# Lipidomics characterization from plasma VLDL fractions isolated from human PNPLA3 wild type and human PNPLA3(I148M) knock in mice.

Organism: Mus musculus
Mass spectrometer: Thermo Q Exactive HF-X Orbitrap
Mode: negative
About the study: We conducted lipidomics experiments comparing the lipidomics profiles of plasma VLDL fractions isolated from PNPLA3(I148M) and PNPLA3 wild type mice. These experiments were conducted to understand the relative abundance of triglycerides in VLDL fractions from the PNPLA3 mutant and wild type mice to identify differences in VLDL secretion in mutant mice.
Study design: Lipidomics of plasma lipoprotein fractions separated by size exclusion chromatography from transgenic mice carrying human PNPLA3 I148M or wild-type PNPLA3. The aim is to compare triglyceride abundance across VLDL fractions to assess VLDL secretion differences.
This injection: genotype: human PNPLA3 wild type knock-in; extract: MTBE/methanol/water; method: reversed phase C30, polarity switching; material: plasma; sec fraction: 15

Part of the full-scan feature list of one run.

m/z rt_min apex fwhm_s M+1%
249.0421 10.20 6.6e5 8 -
248.8959 10.23 3.1e5 4 -
248.9013 10.31 8.4e5 20 -
248.9538 10.31 3.9e5 23 -
701.5856 10.31 3.3e5 37 -
248.9406 10.32 3.2e5 27 -
249.0458 10.51 8.1e5 23 -
248.9022 10.68 8.0e5 4 -
248.9449 10.68 2.8e5 77 -
248.9000 10.79 8.8e5 6 -
249.0465 10.87 8.1e5 4 -
248.9495 10.91 2.6e5 213 -
248.9538 10.97 4.2e5 24 -
212.9106 11.02 5.5e5 4 -
249.0497 11.05 5.2e5 5 -
249.0480 11.12 7.9e5 8 -
248.9036 11.13 7.4e5 9 -
249.0062 11.15 3.1e5 47 -
249.0021 11.31 3.0e5 6 -
249.0457 11.38 8.6e5 8 -
249.0059 11.41 3.3e5 44 -
248.9495 11.41 2.4e5 57 -
212.9108 11.46 3.4e5 4 -
249.0495 11.59 6.4e5 9 -
248.9538 11.66 4.0e5 9 -
248.9042 11.83 7.2e5 11 -
249.0017 11.83 2.6e5 27 -
248.9450 11.84 3.0e5 42 -
248.8981 11.89 7.3e5 7 -
248.9406 11.90 3.4e5 81 -
797.6045 11.99 1.1e6 18 -
249.0419 12.02 5.1e5 9 -
719.5881 12.03 3.2e5 30 62
798.6079 12.05 5.8e5 20 -
248.8973 12.09 6.6e5 4 -
850.5625 12.15 8.3e5 10 55
729.6171 12.18 3.6e6 25 46
249.0487 12.18 8.5e5 22 -
552.8773 12.18 7.6e5 12 16
709.6481 12.18 7.1e5 13 55
520.9127 12.18 6.2e5 14 -
536.8644 12.18 5.5e5 12 18
556.8708 12.18 3.1e5 12 -
456.8980 12.18 2.7e5 12 -
480.9609 12.18 2.6e5 11 -
490.8589 12.18 2.4e5 12 -
504.9008 12.19 9.8e5 14 -
516.9190 12.19 7.6e5 14 19
249.0419 12.19 7.5e5 6 -
249.0019 12.19 3.7e5 10 -
586.8381 12.19 2.9e5 12 -
494.8530 12.19 2.6e5 12 -
584.8413 12.19 2.4e5 12 -
572.8222 12.19 2.4e5 12 -
280.9400 12.21 6.2e5 45 -
522.9100 12.21 2.6e5 12 -
312.0429 12.22 1.1e6 16 -
538.8612 12.22 6.7e5 12 16
482.9579 12.22 5.2e5 12 -
384.9359 12.22 4.4e5 11 -
500.9067 12.22 3.5e5 13 20
588.8354 12.22 2.9e5 12 -
456.9606 12.22 2.8e5 7 -
248.9616 12.24 3.5e6 361 6
426.9683 12.24 1.1e6 12 -
518.9160 12.24 9.2e5 12 18
396.8914 12.24 7.6e5 6 -
506.8975 12.24 6.3e5 13 18
550.8805 12.24 5.8e5 12 -
383.0801 12.24 4.3e5 19 -
514.9219 12.24 2.8e5 12 -
398.8870 12.24 2.4e5 6 -
472.9111 12.24 2.3e5 12 -
484.9549 12.25 4.5e5 13 -
850.6274 12.27 2.4e5 11 52
548.8833 12.27 2.2e5 12 -
782.6398 12.28 5.5e6 10 46
502.9035 12.28 8.8e5 12 -
468.9421 12.28 6.4e5 14 16
458.8949 12.28 3.2e5 14 -
781.6337 12.28 3.1e5 10 -
486.9522 12.28 2.5e5 12 -
249.0446 12.29 9.3e5 8 -
554.8742 12.29 5.8e5 12 17
472.9360 12.29 3.5e5 12 -
293.1763 12.29 3.4e5 17 -
466.9449 12.29 3.1e5 12 33
492.8563 12.29 2.8e5 12 24
542.8559 12.29 2.4e5 12 -
248.8979 12.32 7.2e5 6 -
248.9064 12.32 3.1e5 10 -
740.5483 12.34 8.9e6 7 41
249.0061 12.34 3.3e5 5 -
808.5363 12.34 2.9e5 7 48
777.6355 12.34 2.4e5 12 52
739.5420 12.36 5.6e5 7 -
248.9930 12.36 5.0e5 754 -
813.5990 12.36 2.5e5 10 41
231.9317 12.41 1.2e6 3 -
356.9012 12.41 3.9e5 107 -
225.8971 12.41 3.3e5 8 -
233.9309 12.41 3.2e5 3 -
296.9820 12.49 2.7e5 45 -
826.5625 12.55 1.3e6 11 55
249.0449 12.55 8.2e5 21 -
249.0413 12.58 4.3e5 10 -
560.8763 12.58 2.5e5 20 -
316.9484 12.71 2.6e5 35 -
802.5623 12.79 2.2e6 11 48
249.0462 12.80 8.8e5 31 -
248.9413 12.83 3.4e5 54 -
248.9012 12.89 8.5e5 21 -
249.0419 12.95 6.4e5 20 -
249.0020 13.01 3.0e5 30 -
248.8975 13.13 6.0e5 8 -
371.1190 13.13 4.0e5 20 -
813.5985 13.13 2.4e5 12 65
343.1241 13.13 2.3e5 19 -
574.8850 13.13 2.2e5 21 -
538.8607 13.13 2.2e5 7 -
797.6061 13.14 2.6e7 10 46
329.1083 13.14 2.1e6 23 11
796.6001 13.14 1.7e6 11 -
426.9682 13.14 7.6e5 16 16
504.9005 13.14 3.5e5 13 18
518.9162 13.14 3.1e5 16 -
516.9190 13.14 2.5e5 13 -
552.8771 13.14 2.5e5 16 -
604.8519 13.14 2.3e5 29 -
468.9422 13.14 2.2e5 17 -
865.5937 13.16 1.1e6 11 50
502.9034 13.16 3.3e5 13 -
933.5815 13.17 3.4e5 11 46
570.8911 13.19 2.7e5 28 -
247.1054 13.19 2.7e5 30 -
622.8620 13.19 2.3e5 28 -
572.8881 13.20 3.0e5 28 -
586.9038 13.20 2.6e5 79 30
343.0874 13.21 7.4e5 23 -
584.9064 13.23 2.7e5 33 -
248.9014 13.24 8.2e5 52 -
620.8649 13.24 3.1e5 40 25
248.9053 13.26 4.8e5 9 -
618.8680 13.26 2.2e5 19 -
606.8494 13.28 2.3e5 27 -
249.0062 13.29 3.1e5 71 -
249.0414 13.33 5.2e5 6 -
248.9449 13.33 2.9e5 65 -
337.9064 13.35 2.3e5 169 -
709.5537 13.46 1.5e6 9 46
248.8957 13.50 2.8e5 11 -
249.0444 13.56 8.1e5 20 -
248.9494 13.74 2.4e5 102 -
663.5697 13.78 3.0e5 15 49
878.5940 13.96 3.0e5 10 55
235.9262 14.00 3.9e6 12 4
249.0473 14.00 7.9e5 36 -
804.5783 14.10 7.5e5 12 64
248.9029 14.19 8.1e5 11 -
212.9107 14.24 1.1e6 4 -
248.9538 14.28 4.1e5 16 -
248.9000 14.33 8.1e5 25 -
249.0499 14.33 5.4e5 8 -
854.5936 14.34 7.3e5 11 59
1095.8559 14.45 3.5e5 10 82
249.9639 14.45 2.3e5 18 -
1027.8682 14.46 2.5e6 9 66
1017.8388 14.46 2.8e5 9 54
249.0427 14.49 6.9e5 20 -
1007.8989 14.49 3.5e5 8 67
830.5937 14.59 7.3e5 12 51
249.0464 14.65 7.9e5 11 -
249.0061 14.67 3.1e5 16 -
248.9057 14.68 4.0e5 8 -
212.9107 14.70 3.3e5 4 -
248.9027 14.71 8.3e5 20 -
231.9316 14.80 2.1e6 4 -
212.9105 14.80 5.0e5 4 -
299.9190 14.80 2.4e5 4 -
249.0448 14.83 8.2e5 12 -
248.9041 15.09 6.1e5 4 -
248.9405 15.30 3.5e5 120 -
248.9007 15.33 8.3e5 25 -
500.7853 15.56 8.0e5 5 -
346.8723 15.58 2.2e6 5 -
348.8701 15.58 1.4e6 5 -
356.9013 15.58 7.1e5 5 -
560.8766 15.58 3.8e5 5 -
350.8680 15.58 2.7e5 4 -
358.8993 15.58 2.3e5 5 -
248.9494 15.61 2.5e5 5 -
249.0457 15.64 7.9e5 10 -
248.9973 15.64 3.0e5 67 -
248.8981 15.65 6.5e5 5 -
352.8542 15.67 5.0e5 5 -
498.7863 15.67 4.2e5 10 -
469.7817 15.67 4.1e5 4 -
249.0421 15.80 5.8e5 5 -
249.0451 15.89 7.5e5 9 -
248.9061 15.89 2.8e5 11 -
248.9015 16.04 8.4e5 117 -
212.9107 16.07 4.5e5 4 -
248.9450 16.08 3.1e5 76 -
212.9106 16.13 2.6e6 4 -
233.9307 16.13 3.2e5 4 -
299.9193 16.13 2.4e5 6 -
346.8722 16.17 1.0e6 4 -
560.8765 16.17 2.7e5 5 -
249.0492 16.26 6.7e5 11 -
248.9649 16.32 1.1e6 8 -
249.0448 16.38 8.2e5 21 -
248.9055 16.38 4.7e5 14 -
248.9493 16.38 2.7e5 60 -
248.8981 16.48 7.0e5 11 -
249.0512 16.53 2.9e5 7 -
257.9395 16.56 2.4e5 200 -
249.0488 16.57 6.7e5 25 -
212.9107 16.60 2.5e5 4 -
248.8968 16.72 5.1e5 4 -
242.9437 16.76 5.5e5 451 -
249.0020 16.91 3.3e5 44 -
249.0423 16.92 6.0e5 17 -
212.9106 16.94 3.8e5 4 -
857.6773 16.98 2.8e5 9 52
248.9641 17.03 1.2e6 13 -
713.6219 17.08 7.1e5 8 43
781.6094 17.08 3.9e5 8 46
348.8699 17.11 4.8e5 4 -
248.9042 17.14 6.5e5 21 -
248.9973 17.16 2.8e5 130 -
212.9107 17.24 7.5e5 5 -
352.8543 17.24 4.7e5 6 -
248.9060 17.26 3.5e5 15 -
249.0456 17.29 8.4e5 86 -
248.8979 17.32 7.0e5 11 -
249.0486 17.51 7.1e5 19 -
249.0061 17.57 3.6e5 55 -
248.9447 17.57 3.4e5 11 -
248.9446 17.63 2.4e5 21 -
346.8723 17.70 3.6e5 5 -
249.0421 17.80 5.0e5 8 -
248.9043 17.89 6.9e5 33 -
1011.8731 17.93 4.2e5 6 68
248.9616 17.99 3.4e6 24 -
346.8722 18.07 6.2e5 6 -
348.8700 18.07 4.0e5 6 -
539.7877 18.07 3.7e5 4 -
500.7855 18.07 3.6e5 4 -
557.8345 18.07 2.8e5 4 -
249.0022 18.12 2.8e5 9 -
248.9001 18.14 7.9e5 33 -
248.9494 18.34 2.3e5 8 -
249.0489 18.39 6.6e5 7 -
346.8723 18.40 6.3e5 4 -
348.8697 18.40 5.0e5 4 -
248.9404 18.42 3.1e5 46 -
249.0419 18.45 5.4e5 9 -
1011.8732 18.46 8.6e5 7 65
481.4634 18.46 2.5e5 98 -
310.9312 18.48 2.8e5 297 -
226.9657 18.49 2.8e5 329 -
212.9106 18.51 2.7e5 4 -
248.9616 18.56 3.9e6 25 -
248.9051 18.61 5.2e5 25 -
248.9616 18.71 3.5e6 8 -
212.9108 18.74 2.3e5 9 -
346.8722 18.75 6.2e5 5 -
348.8701 18.75 3.7e5 6 -
509.4944 18.77 2.4e5 85 -
249.0025 18.83 2.8e5 68 -
248.8977 18.87 6.1e5 22 -
248.9616 18.97 3.8e6 19 -
248.9408 19.05 2.8e5 25 -
249.0452 19.06 8.2e5 58 -
248.9014 19.08 8.2e5 69 -
248.9494 19.08 2.6e5 10 -
346.8725 19.18 3.2e5 4 -
248.9973 19.18 2.5e5 35 -
249.0071 19.22 2.7e5 28 -
346.8724 19.33 3.6e5 4 -
248.9043 19.34 6.5e5 17 -
248.8969 19.49 5.3e5 11 -
249.0416 19.55 4.7e5 8 -
248.9494 19.56 2.2e5 21 -
248.8968 19.75 4.7e5 6 -
249.0459 19.78 7.4e5 19 -
248.9040 19.78 6.7e5 5 -
230.0473 19.78 6.3e5 627 -
248.9494 19.79 2.3e5 11 -
249.0428 19.84 6.1e5 7 -
248.9450 19.84 2.7e5 11 -
212.9106 19.93 3.0e5 4 -
249.0058 19.98 2.8e5 20 -
537.5261 19.98 2.4e5 78 47
248.9048 20.04 5.4e5 9 -
523.5100 20.10 2.3e5 115 -
249.0432 20.12 6.4e5 6 -
212.9106 20.13 3.4e5 6 -
249.0069 20.19 2.4e5 4 -
248.9033 20.23 7.1e5 16 -
248.9408 20.25 3.0e5 10 -
249.0403 20.29 3.3e5 15 -
248.8961 20.32 4.2e5 9 -
294.9824 20.35 2.9e5 291 -
248.9448 20.38 2.6e5 9 -
249.0502 20.39 4.4e5 7 -
249.0429 20.45 6.7e5 11 -
543.0273 20.45 2.2e5 17 -
248.8999 20.48 7.6e5 12 -
249.0065 20.48 2.8e5 15 -
249.0417 20.64 6.2e5 7 -
249.0020 20.64 2.6e5 5 -
248.8977 20.67 7.0e5 11 -
248.9406 20.67 3.5e5 5 -
504.9006 20.82 3.4e5 230 -
506.8973 20.82 2.6e5 39 -
502.9035 20.85 3.2e5 46 -
330.1119 20.88 2.6e5 27 -
248.8986 20.98 8.0e5 12 -
249.0449 21.14 9.0e5 18 -
248.9042 21.14 6.8e5 11 -
688.9583 21.14 3.0e5 147 -
249.0020 21.15 2.8e5 16 -
280.9399 21.17 2.3e6 17 -
248.9402 21.17 3.3e5 17 -
248.9446 21.18 2.7e5 21 -
248.9494 21.20 2.6e5 14 -
520.9110 21.23 2.1e6 13 -
249.9638 21.23 9.3e5 14 24
552.8774 21.23 2.5e5 30 -
353.9548 21.24 2.8e5 10 -
253.1448 21.24 2.6e5 44 -
550.8803 21.24 2.2e5 56 -
331.9730 21.26 4.0e5 9 -
249.0065 21.26 3.8e5 11 -
299.0978 21.26 3.7e5 15 -
396.8916 21.26 2.6e5 10 -
249.0491 21.27 7.3e5 9 -
518.9162 21.27 4.0e5 19 -
521.9146 21.27 2.4e5 12 -
516.9190 21.30 2.7e5 130 -
468.9420 21.30 2.4e5 45 -
248.9971 21.33 3.3e5 75 -
557.8346 21.36 3.6e5 11 -
248.8967 21.42 4.1e5 8 -
346.8722 21.42 2.3e5 10 -
257.9395 21.45 7.8e5 4 -
427.9717 21.45 6.1e5 87 -
543.0275 21.45 3.6e5 86 -
212.9106 21.48 3.8e5 8 -
521.9143 21.63 2.3e5 7 44
249.0018 21.64 3.1e5 7 -
248.9019 21.65 9.3e5 29 -
249.0419 21.68 6.5e5 9 -
248.9493 21.80 2.3e5 19 -
248.9407 21.89 3.0e5 3 -
249.0017 21.89 2.5e5 5 -
248.9450 21.98 2.8e5 5 -
248.8978 22.01 8.1e5 12 -
426.9683 22.08 6.0e6 88 -
257.9394 22.08 4.4e5 5 -
538.8613 22.08 2.9e5 139 -
428.9640 22.08 2.6e5 43 -
311.1691 22.08 2.2e5 19 -
797.6035 22.11 2.2e5 24 -
249.0493 22.13 6.2e5 12 -
248.9007 22.27 9.1e5 17 -
612.5646 22.27 3.5e5 82 -
226.9785 22.29 9.0e5 573 -
249.0425 22.30 7.4e5 16 -
248.9049 22.39 5.2e5 4 -
249.0457 22.41 8.7e5 4 -
249.0062 22.41 3.8e5 6 -
639.5933 22.42 5.5e5 258 -
668.6274 22.42 2.3e5 58 -
248.9014 22.45 8.2e5 6 -
249.0492 22.47 7.1e5 8 -
611.5617 22.51 6.5e5 281 -
640.5959 22.52 3.0e5 74 -
569.5143 22.52 2.7e5 179 -
695.6563 22.54 4.3e5 56 -
541.4835 22.54 3.1e5 97 -
723.6875 22.55 3.9e5 35 -
248.9429 22.55 3.9e5 19 -
248.9048 22.57 5.5e5 6 -
249.0017 22.57 3.3e5 7 -
222.9693 22.57 3.0e5 301 -
751.7182 22.58 2.7e5 36 -
248.8976 22.61 8.2e5 7 -
557.8342 22.63 3.5e5 13 -
248.9494 22.63 2.3e5 8 -
248.9024 22.64 8.7e5 5 -
249.0495 22.66 7.0e5 7 -
248.9448 22.66 3.0e5 10 -
724.6902 22.66 2.2e5 45 -
248.9972 22.72 2.9e5 40 -
523.5101 22.72 2.8e5 11 30
411.3850 22.72 2.2e5 24 -
355.0876 22.73 2.8e5 8 -
425.4007 22.73 2.7e5 29 -
